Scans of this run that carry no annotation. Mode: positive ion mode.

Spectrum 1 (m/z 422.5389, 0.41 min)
82.9826 = 169
112.9918 = 212
131.0018 = 999
149.0119 = 383
166.9808 = 94
415.9729 = 106

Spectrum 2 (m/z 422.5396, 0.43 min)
131.0030 = 999
149.0115 = 258
323.0383 = 107
355.1889 = 164
393.9763 = 128

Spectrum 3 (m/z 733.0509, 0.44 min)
115.0389 = 66
131.0013 = 197
149.0130 = 138
377.0177 = 191
602.0192 = 53
622.0287 = 521
623.0287 = 69
644.0121 = 999
645.0139 = 97

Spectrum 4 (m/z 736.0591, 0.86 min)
115.0374 = 112
131.0015 = 294
149.0125 = 82
167.0280 = 46
377.0161 = 305
397.0278 = 56
602.0280 = 80
622.0272 = 624
623.0281 = 114
644.0071 = 999
645.0089 = 148
646.0166 = 74

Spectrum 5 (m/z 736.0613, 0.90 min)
115.0354 = 49
131.0018 = 309
149.0132 = 107
167.0198 = 57
377.0125 = 96
386.0145 = 36
602.0159 = 81
622.0266 = 466
623.0284 = 67
644.0099 = 999
645.0165 = 160

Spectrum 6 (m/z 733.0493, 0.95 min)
115.0362 = 103
131.0018 = 288
149.0134 = 139
377.0165 = 192
378.0131 = 52
570.2679 = 51
602.0115 = 76
622.0303 = 618
623.0330 = 105
644.0081 = 999
645.0115 = 107

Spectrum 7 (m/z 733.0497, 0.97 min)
115.0358 = 103
131.0018 = 212
149.0126 = 96
377.0151 = 164
602.0234 = 97
622.0306 = 630
623.0287 = 75
644.0082 = 999
645.0145 = 57

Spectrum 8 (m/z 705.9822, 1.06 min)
602.0208 = 104
603.0181 = 50
622.0307 = 83
644.0084 = 999
645.0101 = 186
685.9696 = 50
705.9822 = 264

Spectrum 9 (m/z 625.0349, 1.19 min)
393.9711 = 25
455.9878 = 22
475.9942 = 23
477.9909 = 40
540.0062 = 109
558.0166 = 36
622.0288 = 999
623.0318 = 175

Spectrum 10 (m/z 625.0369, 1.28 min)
393.9712 = 23
475.9936 = 28
477.9888 = 43
540.0059 = 106
558.0170 = 39
622.0286 = 999
623.0312 = 175

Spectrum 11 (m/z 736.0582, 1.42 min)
115.0369 = 119
131.0021 = 368
149.0138 = 63
377.0201 = 188
540.0004 = 41
602.0268 = 83
622.0287 = 679
623.0363 = 113
644.0096 = 999
645.0123 = 273

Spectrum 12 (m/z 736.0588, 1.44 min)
82.9821 = 46
115.0361 = 100
131.0011 = 205
149.0147 = 48
377.0135 = 69
602.0220 = 42
622.0284 = 321
623.0377 = 65
644.0117 = 999
645.0080 = 164

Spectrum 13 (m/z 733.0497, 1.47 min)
115.0375 = 82
131.0013 = 363
149.0135 = 178
377.0190 = 223
602.0391 = 64
622.0288 = 690
623.0380 = 72
644.0107 = 999
645.0103 = 109

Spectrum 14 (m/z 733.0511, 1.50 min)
115.0363 = 67
131.0025 = 166
149.0151 = 65
377.0176 = 243
602.0137 = 65
622.0271 = 464
623.0278 = 85
644.0099 = 999
645.0147 = 162

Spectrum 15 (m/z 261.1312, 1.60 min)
98.9773 = 46
112.9904 = 53
131.0022 = 472
149.0148 = 146
167.0273 = 94
170.9986 = 51
261.1320 = 999

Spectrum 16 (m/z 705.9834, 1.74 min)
582.0248 = 51
602.0237 = 225
622.0399 = 93
644.0086 = 999
645.0071 = 87
685.9679 = 59
705.9767 = 315

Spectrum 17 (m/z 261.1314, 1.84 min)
98.9768 = 25
131.0018 = 280
132.0075 = 25
134.9977 = 30
149.0116 = 167
261.1305 = 999

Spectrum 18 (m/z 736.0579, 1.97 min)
115.0354 = 117
131.0032 = 174
377.0170 = 110
622.0267 = 558
644.0122 = 999
645.0117 = 114

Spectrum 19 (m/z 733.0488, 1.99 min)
115.0366 = 81
131.0013 = 288
149.0113 = 111
377.0199 = 127
602.0217 = 68
622.0272 = 539
623.0256 = 52
644.0117 = 999
645.0135 = 75

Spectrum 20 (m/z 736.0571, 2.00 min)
115.0396 = 68
131.0022 = 218
149.0128 = 57
377.0181 = 97
386.0207 = 34
602.0261 = 84
621.9586 = 35
622.0274 = 470
623.0191 = 54
644.0106 = 999
645.0100 = 132

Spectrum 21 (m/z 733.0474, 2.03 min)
115.0364 = 107
131.0021 = 395
149.0129 = 62
377.0193 = 122
602.0160 = 47
622.0326 = 703
624.0280 = 50
644.0091 = 999
645.0094 = 67

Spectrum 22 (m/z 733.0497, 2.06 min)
115.0367 = 125
131.0012 = 411
149.0120 = 177
377.0170 = 155
602.0229 = 72
622.0295 = 674
623.0429 = 99
644.0127 = 999
645.0154 = 107

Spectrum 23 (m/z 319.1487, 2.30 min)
84.0793 = 36
160.0951 = 37
161.1072 = 131
171.0997 = 501
172.1022 = 66
187.1106 = 49
188.9560 = 41
203.0816 = 50
231.0746 = 61
243.1218 = 40
259.1213 = 127
261.1319 = 999
262.1381 = 119
277.1290 = 224
284.1132 = 128
302.1243 = 42
303.1421 = 66
304.1687 = 111

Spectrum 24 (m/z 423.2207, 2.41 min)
130.9997 = 34
149.0130 = 16
151.0377 = 33
295.2022 = 12
332.2200 = 11
423.2206 = 999

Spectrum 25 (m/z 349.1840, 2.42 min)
119.0485 = 18
123.0438 = 20
131.0001 = 18
143.0846 = 19
144.0824 = 18
147.0440 = 105
151.0434 = 30
186.0964 = 20
191.0850 = 25
204.0990 = 25
218.1223 = 26
227.0660 = 18
253.1351 = 17
303.1696 = 28
331.1306 = 18
333.1660 = 23
347.1742 = 18
349.1832 = 999

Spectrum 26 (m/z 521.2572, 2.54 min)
84.0806 = 15
89.0585 = 10
138.0964 = 10
151.0353 = 10
213.1242 = 12
221.1393 = 10
304.1385 = 10
306.1819 = 14
453.2778 = 10
518.2277 = 58
519.2269 = 25
521.2573 = 999

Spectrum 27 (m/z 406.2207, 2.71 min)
73.0296 = 43
80.0559 = 23
87.0452 = 18
89.0607 = 160
102.0685 = 24
124.0821 = 18
133.0871 = 141
177.1138 = 45
189.0457 = 20
196.0879 = 13
207.0559 = 14
233.0711 = 23
277.0983 = 19
381.7004 = 14
403.2122 = 39
403.7151 = 41
404.2149 = 14
406.2202 = 999

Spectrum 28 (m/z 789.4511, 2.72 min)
789.4507 = 999

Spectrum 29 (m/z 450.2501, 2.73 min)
89.0614 = 25
133.0881 = 24
144.0793 = 8
177.1153 = 16
189.0460 = 7
233.0728 = 12
277.1007 = 11
425.2275 = 8
447.2413 = 60
447.7428 = 36
448.2425 = 14
450.2499 = 999

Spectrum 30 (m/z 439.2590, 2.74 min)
87.0460 = 84
89.0614 = 999
90.0650 = 65
102.0688 = 46
124.0826 = 41
131.0732 = 52
133.0878 = 849
134.0918 = 75
144.0791 = 203
166.0923 = 60
177.1149 = 602
178.1178 = 47
221.1415 = 126
261.1347 = 49
375.2025 = 70
419.2325 = 47
435.2268 = 53
437.2433 = 45

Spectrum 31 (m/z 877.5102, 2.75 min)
133.0884 = 7
877.5091 = 999

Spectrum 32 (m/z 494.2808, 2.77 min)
89.0622 = 17
133.0891 = 26
144.0802 = 8
177.1166 = 13
491.2716 = 34
491.7731 = 23
492.2738 = 10
494.2808 = 999

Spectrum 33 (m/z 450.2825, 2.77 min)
73.0309 = 125
80.0572 = 207
87.0462 = 84
89.0620 = 999
90.0657 = 72
102.0700 = 276
124.0823 = 181
133.0891 = 819
147.0469 = 197
151.0423 = 62
177.1167 = 248
269.1118 = 123
271.1002 = 56
343.1603 = 87
353.1946 = 274
447.2450 = 134
447.7450 = 84
448.1873 = 90

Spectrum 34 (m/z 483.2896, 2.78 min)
87.0465 = 55
89.0623 = 785
102.0700 = 48
131.0739 = 42
133.0892 = 999
134.0934 = 78
144.0804 = 267
166.0941 = 102
177.1166 = 521
178.1199 = 48
221.1444 = 133
243.1262 = 44
287.1537 = 48
331.1806 = 51
375.2081 = 44
391.2035 = 52
479.2600 = 50
481.2733 = 58

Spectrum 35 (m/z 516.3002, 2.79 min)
73.0311 = 7
80.0575 = 5
87.0474 = 6
89.0631 = 45
102.0710 = 10
124.0847 = 11
133.0905 = 56
144.0814 = 7
177.1178 = 21
513.2902 = 30
513.7927 = 17
514.2917 = 8
516.2994 = 999

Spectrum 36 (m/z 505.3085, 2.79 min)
87.0472 = 64
89.0632 = 806
131.0746 = 59
133.0905 = 999
134.0940 = 92
144.0817 = 410
166.0954 = 128
177.1179 = 549
178.1219 = 61
199.1014 = 47
221.1455 = 160
287.1588 = 48
331.1836 = 56
375.2121 = 54
463.2664 = 53
479.2615 = 53
481.2800 = 46
503.2806 = 76

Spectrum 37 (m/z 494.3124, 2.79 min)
73.0312 = 207
80.0577 = 139
87.0474 = 192
89.0628 = 883
90.0668 = 63
102.0710 = 239
124.0849 = 201
131.0749 = 43
133.0904 = 999
134.0947 = 54
146.0995 = 67
155.1042 = 56
177.1180 = 285
221.1450 = 40
437.2514 = 50
491.2773 = 182
491.7798 = 112
492.2755 = 64

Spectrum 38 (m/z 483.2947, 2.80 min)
80.0577 = 68
87.0471 = 71
89.0632 = 999
111.0487 = 60
133.0905 = 772
134.0934 = 80
144.0823 = 138
166.0954 = 81
177.1182 = 383
221.1463 = 65
243.1275 = 62
349.2002 = 77
393.2190 = 70
437.2487 = 109
463.2693 = 57
479.2574 = 86
480.2698 = 63
481.2765 = 181

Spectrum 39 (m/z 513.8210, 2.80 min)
73.0315 = 145
80.0575 = 158
87.0475 = 132
89.0630 = 999
90.0664 = 39
102.0712 = 324
111.0769 = 34
124.0849 = 230
131.0760 = 44
133.0905 = 997
134.0943 = 64
144.0815 = 61
146.0989 = 53
155.1045 = 49
166.0957 = 45
177.1180 = 333
221.1462 = 51
233.0771 = 39

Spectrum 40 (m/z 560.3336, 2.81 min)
89.0641 = 30
102.0722 = 9
124.0859 = 8
133.0919 = 48
144.0835 = 7
177.1198 = 20
557.3243 = 22
557.8256 = 15
558.3277 = 7
560.3333 = 999

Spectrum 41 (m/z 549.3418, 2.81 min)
87.0486 = 52
89.0641 = 726
122.0692 = 44
131.0761 = 64
133.0919 = 999
134.0958 = 67
144.0833 = 368
166.0975 = 166
177.1201 = 579
178.1238 = 50
188.1110 = 73
221.1482 = 173
265.1748 = 47
287.1605 = 51
435.2381 = 49
516.3051 = 47
546.3128 = 45
547.3136 = 73

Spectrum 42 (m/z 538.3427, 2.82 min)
73.0322 = 136
80.0586 = 131
87.0479 = 122
89.0640 = 783
90.0680 = 47
102.0723 = 261
124.0864 = 217
131.0757 = 54
133.0919 = 999
134.0953 = 69
144.0825 = 59
146.1005 = 76
155.1059 = 93
177.1202 = 296
221.1490 = 48
535.3101 = 171
535.8129 = 113
536.3152 = 56

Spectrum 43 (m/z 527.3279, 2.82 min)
87.0487 = 98
89.0638 = 910
133.0916 = 999
134.0948 = 94
144.0830 = 380
166.0983 = 137
177.1197 = 653
178.1222 = 80
221.1480 = 157
265.1755 = 77
287.1611 = 94
349.1943 = 73
393.2235 = 74
437.2540 = 89
481.2773 = 106
523.2991 = 74
524.3084 = 80
525.3116 = 249

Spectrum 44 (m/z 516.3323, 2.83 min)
73.0319 = 107
80.0585 = 95
87.0492 = 83
89.0643 = 854
102.0728 = 249
124.0865 = 248
133.0921 = 999
144.0845 = 87
146.1008 = 88
151.0462 = 103
177.1192 = 356
233.0795 = 72
393.8919 = 128
394.2248 = 111
437.2522 = 108
481.2833 = 125
513.2926 = 135
513.8005 = 117

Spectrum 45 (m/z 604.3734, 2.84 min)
87.0500 = 5
89.0657 = 41
102.0743 = 11
124.0885 = 12
133.0943 = 62
144.0859 = 9
155.1085 = 7
166.1002 = 6
177.1232 = 25
601.3635 = 21
601.8662 = 13
602.3675 = 6
604.3724 = 999

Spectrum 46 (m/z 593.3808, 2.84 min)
87.0501 = 46
89.0658 = 619
102.0743 = 54
131.0778 = 71
133.0943 = 999
134.0972 = 55
144.0860 = 416
166.1002 = 224
175.1066 = 50
177.1234 = 575
178.1268 = 58
188.1144 = 102
221.1514 = 180
560.3419 = 72
569.3478 = 46
589.8488 = 60
590.3495 = 86
591.3535 = 50

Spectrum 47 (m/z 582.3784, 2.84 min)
73.0337 = 91
80.0601 = 100
87.0497 = 113
89.0657 = 772
102.0744 = 266
111.0803 = 46
124.0886 = 256
133.0941 = 999
134.0978 = 69
144.0857 = 63
146.1032 = 80
155.1085 = 122
166.1003 = 49
177.1232 = 332
221.1530 = 60
579.3494 = 160
579.8519 = 104
580.3510 = 53

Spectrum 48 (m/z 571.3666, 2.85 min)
87.0494 = 80
89.0656 = 831
133.0939 = 999
134.0969 = 72
144.0860 = 319
166.1012 = 202
177.1229 = 586
178.1271 = 77
188.1160 = 63
221.1519 = 184
393.2346 = 54
437.2618 = 62
481.2905 = 61
525.3177 = 63
538.3305 = 54
567.8444 = 54
568.3439 = 101
569.3499 = 183

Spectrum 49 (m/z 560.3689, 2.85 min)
73.0332 = 99
80.0597 = 178
87.0496 = 129
89.0659 = 551
102.0741 = 322
124.0886 = 211
131.0769 = 54
133.0940 = 999
134.0981 = 85
146.1017 = 52
155.1091 = 79
177.1236 = 343
221.1531 = 73
437.9248 = 60
481.2920 = 83
557.3360 = 124
557.8346 = 70
558.3389 = 71

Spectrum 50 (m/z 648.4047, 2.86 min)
73.0337 = 7
80.0601 = 8
87.0499 = 8
89.0658 = 49
102.0744 = 18
124.0887 = 14
133.0945 = 86
134.0973 = 6
144.0858 = 12
146.1029 = 9
155.1092 = 9
166.1006 = 8
177.1234 = 36
221.1520 = 7
645.3926 = 22
645.8947 = 12
646.3965 = 6
648.4020 = 999

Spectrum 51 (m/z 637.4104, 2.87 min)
87.0506 = 54
89.0657 = 592
131.0781 = 55
133.0944 = 999
134.0983 = 87
144.0862 = 416
166.1006 = 254
177.1235 = 595
178.1275 = 63
188.1147 = 123
210.1288 = 51
221.1528 = 182
265.1821 = 51
604.3731 = 80
604.8750 = 75
633.8812 = 116
634.3785 = 163
634.8809 = 51

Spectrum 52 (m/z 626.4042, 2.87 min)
80.0600 = 93
87.0499 = 80
89.0657 = 606
102.0744 = 166
124.0890 = 184
133.0944 = 932
134.0985 = 64
146.1026 = 98
155.1086 = 114
177.1237 = 351
221.1531 = 66
468.2786 = 110
541.0440 = 90
593.3716 = 66
623.0706 = 999
623.3773 = 162
623.8798 = 73
624.0725 = 275

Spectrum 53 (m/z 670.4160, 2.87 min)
80.0601 = 8
87.0498 = 9
89.0657 = 51
102.0743 = 17
124.0887 = 19
131.0783 = 6
133.0944 = 91
134.0976 = 6
144.0863 = 15
146.1030 = 10
155.1090 = 11
166.1006 = 11
177.1234 = 41
221.1522 = 7
667.4069 = 19
667.9094 = 12
668.4112 = 5
670.4161 = 999

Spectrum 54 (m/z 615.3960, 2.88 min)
89.0655 = 827
133.0942 = 999
144.0862 = 575
166.1007 = 446
177.1227 = 690
188.1148 = 159
202.0956 = 224
221.1513 = 182
315.1871 = 143
325.1725 = 132
366.1790 = 169
367.1873 = 178
490.2605 = 175
491.2707 = 190
492.2769 = 478
611.8776 = 278
612.3773 = 317
613.3771 = 410

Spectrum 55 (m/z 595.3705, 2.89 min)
126.0961 = 30
166.0926 = 51
180.1087 = 28
303.1816 = 20
343.1784 = 180
344.1856 = 407
345.1937 = 704
346.1969 = 154
468.2673 = 70
469.2733 = 66
470.2827 = 999
471.2858 = 310
472.2883 = 47
593.3548 = 114
595.3705 = 672

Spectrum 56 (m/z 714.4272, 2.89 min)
87.0477 = 6
89.0633 = 37
102.0717 = 10
124.0854 = 12
131.0753 = 6
133.0909 = 73
134.0939 = 5
144.0824 = 13
146.0994 = 7
155.1049 = 12
166.0957 = 11
177.1189 = 39
188.1102 = 7
221.1471 = 9
711.4170 = 23
711.9216 = 16
712.4230 = 7
714.4268 = 999

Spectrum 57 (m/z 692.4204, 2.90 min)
80.0584 = 7
87.0479 = 15
89.0635 = 66
102.0718 = 21
124.0853 = 27
133.0910 = 116
134.0941 = 7
144.0826 = 14
146.0987 = 9
155.1052 = 14
166.0967 = 9
177.1187 = 52
221.1467 = 13
333.0753 = 12
689.4039 = 25
689.9086 = 20
690.4072 = 8
692.4130 = 999

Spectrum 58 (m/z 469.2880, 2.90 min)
73.0320 = 161
80.0581 = 133
87.0476 = 107
89.0635 = 936
102.0718 = 314
124.0853 = 247
133.0908 = 999
144.0814 = 218
146.0986 = 151
177.1190 = 616
180.1083 = 276
221.1468 = 127
233.0791 = 126
277.1045 = 102
349.1961 = 133
393.2236 = 157
437.2515 = 192
467.2662 = 491

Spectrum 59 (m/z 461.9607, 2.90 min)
73.0314 = 220
80.0582 = 175
87.0474 = 155
89.0635 = 997
90.0660 = 45
102.0720 = 285
124.0858 = 226
131.0756 = 45
133.0909 = 999
134.0952 = 53
144.0816 = 89
146.0990 = 47
166.0954 = 65
174.0806 = 42
177.1190 = 377
188.1109 = 42
221.1460 = 72
233.0788 = 58

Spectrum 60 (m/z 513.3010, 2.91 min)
73.0303 = 141
80.0564 = 92
87.0464 = 80
89.0619 = 897
102.0697 = 222
124.0833 = 217
133.0886 = 999
144.0796 = 281
146.0963 = 110
166.0930 = 127
177.1154 = 515
221.1424 = 134
349.1899 = 109
393.2167 = 131
437.2441 = 133
481.2715 = 133
511.2845 = 581
511.6187 = 427

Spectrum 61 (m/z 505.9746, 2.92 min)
73.0303 = 227
80.0564 = 136
87.0461 = 138
89.0618 = 883
90.0655 = 43
102.0697 = 312
124.0830 = 236
131.0719 = 45
133.0886 = 999
134.0921 = 72
144.0797 = 160
146.0965 = 75
155.1013 = 58
166.0929 = 91
177.1154 = 402
178.1193 = 41
188.1064 = 45
221.1427 = 80

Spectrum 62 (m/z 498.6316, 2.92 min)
73.0305 = 172
80.0564 = 124
87.0462 = 120
89.0620 = 805
102.0700 = 275
124.0830 = 234
133.0885 = 999
144.0796 = 219
146.0967 = 140
166.0929 = 118
177.1156 = 479
221.1422 = 121
233.0729 = 79
349.1903 = 91
393.2157 = 124
437.2437 = 147
481.2681 = 138
496.9435 = 304

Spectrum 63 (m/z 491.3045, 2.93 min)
73.0303 = 292
80.0568 = 189
87.0462 = 142
89.0615 = 948
102.0697 = 314
124.0829 = 211
131.0722 = 52
133.0884 = 999
134.0927 = 46
137.0657 = 49
144.0799 = 130
146.0968 = 53
155.1009 = 45
166.0938 = 54
174.0755 = 45
177.1149 = 340
221.1426 = 86
414.3441 = 89

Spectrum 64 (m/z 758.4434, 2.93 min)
87.0460 = 10
89.0616 = 64
102.0695 = 17
124.0836 = 24
133.0886 = 115
134.0919 = 7
144.0797 = 26
146.0974 = 11
155.1021 = 15
166.0930 = 17
175.1008 = 10
177.1158 = 50
188.1072 = 11
221.1422 = 15
755.4315 = 26
755.9355 = 20
756.4371 = 9
758.4402 = 999

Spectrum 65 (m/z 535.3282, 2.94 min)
73.0299 = 220
80.0560 = 163
87.0457 = 144
89.0613 = 892
90.0648 = 46
102.0694 = 299
117.0926 = 42
124.0825 = 237
131.0722 = 58
133.0878 = 999
134.0913 = 56
144.0790 = 160
146.0956 = 75
155.1011 = 63
166.0925 = 104
177.1145 = 432
188.1064 = 53
221.1420 = 85

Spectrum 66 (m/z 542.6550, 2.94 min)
73.0302 = 104
80.0561 = 104
87.0458 = 117
89.0614 = 776
102.0693 = 229
124.0825 = 247
133.0879 = 999
144.0789 = 274
146.0960 = 132
166.0921 = 149
177.1144 = 569
221.1422 = 136
393.2151 = 113
437.2421 = 120
481.2683 = 125
525.2943 = 98
540.6323 = 453
540.9672 = 310

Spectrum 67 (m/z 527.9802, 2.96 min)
73.0301 = 127
80.0557 = 111
87.0457 = 123
89.0613 = 847
102.0690 = 256
117.0929 = 89
124.0825 = 198
133.0878 = 999
134.0918 = 89
144.0789 = 277
146.0966 = 87
166.0923 = 132
177.1147 = 434
393.2160 = 87
481.2679 = 84
525.2943 = 140
525.9579 = 336
526.2930 = 218

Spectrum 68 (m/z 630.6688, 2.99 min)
73.0255 = 81
80.0515 = 78
87.0406 = 90
89.0560 = 704
102.0631 = 186
124.0750 = 198
133.0799 = 999
144.0703 = 343
146.0870 = 118
166.0821 = 210
177.1040 = 529
188.0942 = 97
221.1284 = 137
393.1916 = 79
437.2170 = 91
525.2642 = 76
628.6481 = 297
628.9833 = 295

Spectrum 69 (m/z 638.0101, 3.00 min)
73.0256 = 87
80.0513 = 93
87.0404 = 112
89.0559 = 604
102.0632 = 250
124.0751 = 272
131.0642 = 60
133.0799 = 999
134.0831 = 73
144.0703 = 186
146.0870 = 112
155.0920 = 107
166.0823 = 146
177.1041 = 439
188.0943 = 87
221.1282 = 89
635.3141 = 45
635.6486 = 48

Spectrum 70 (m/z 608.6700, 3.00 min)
73.0256 = 108
80.0512 = 138
87.0407 = 137
89.0559 = 664
102.0632 = 308
124.0749 = 279
131.0640 = 54
133.0798 = 999
134.0836 = 58
144.0704 = 153
146.0869 = 134
155.0915 = 92
166.0823 = 114
175.0878 = 49
177.1041 = 397
180.0935 = 57
188.0947 = 73
221.1277 = 94

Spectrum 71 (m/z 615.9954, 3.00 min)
73.0256 = 121
87.0408 = 123
89.0560 = 704
102.0631 = 183
124.0750 = 261
131.0640 = 82
133.0799 = 999
134.0840 = 82
144.0706 = 377
146.0869 = 150
166.0821 = 229
177.1040 = 549
188.0941 = 89
221.1275 = 141
481.2385 = 88
613.3124 = 103
613.9750 = 235
614.3083 = 231

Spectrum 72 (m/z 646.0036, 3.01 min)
80.0516 = 45
87.0404 = 48
89.0558 = 334
102.0629 = 98
124.0747 = 100
133.0799 = 486
144.0703 = 193
146.0872 = 76
166.0825 = 126
177.1040 = 290
188.0938 = 57
221.1283 = 89
437.2156 = 37
525.2617 = 37
643.3219 = 154
643.6576 = 172
643.9908 = 98
645.9979 = 999

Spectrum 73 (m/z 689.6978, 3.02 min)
87.0408 = 18
89.0564 = 118
102.0635 = 35
124.0757 = 40
131.0642 = 13
133.0804 = 193
144.0710 = 75
146.0878 = 26
166.0829 = 56
177.1048 = 111
188.0955 = 29
210.1078 = 16
221.1289 = 31
437.2174 = 13
687.3500 = 82
687.6843 = 79
688.0186 = 47
689.6910 = 999

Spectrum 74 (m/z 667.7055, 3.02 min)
73.0259 = 89
80.0515 = 87
87.0409 = 118
89.0565 = 589
102.0635 = 252
124.0757 = 270
131.0646 = 57
133.0804 = 999
134.0837 = 67
144.0707 = 194
146.0878 = 130
155.0923 = 114
166.0828 = 141
175.0885 = 50
177.1047 = 435
188.0952 = 96
210.1073 = 58
221.1294 = 109
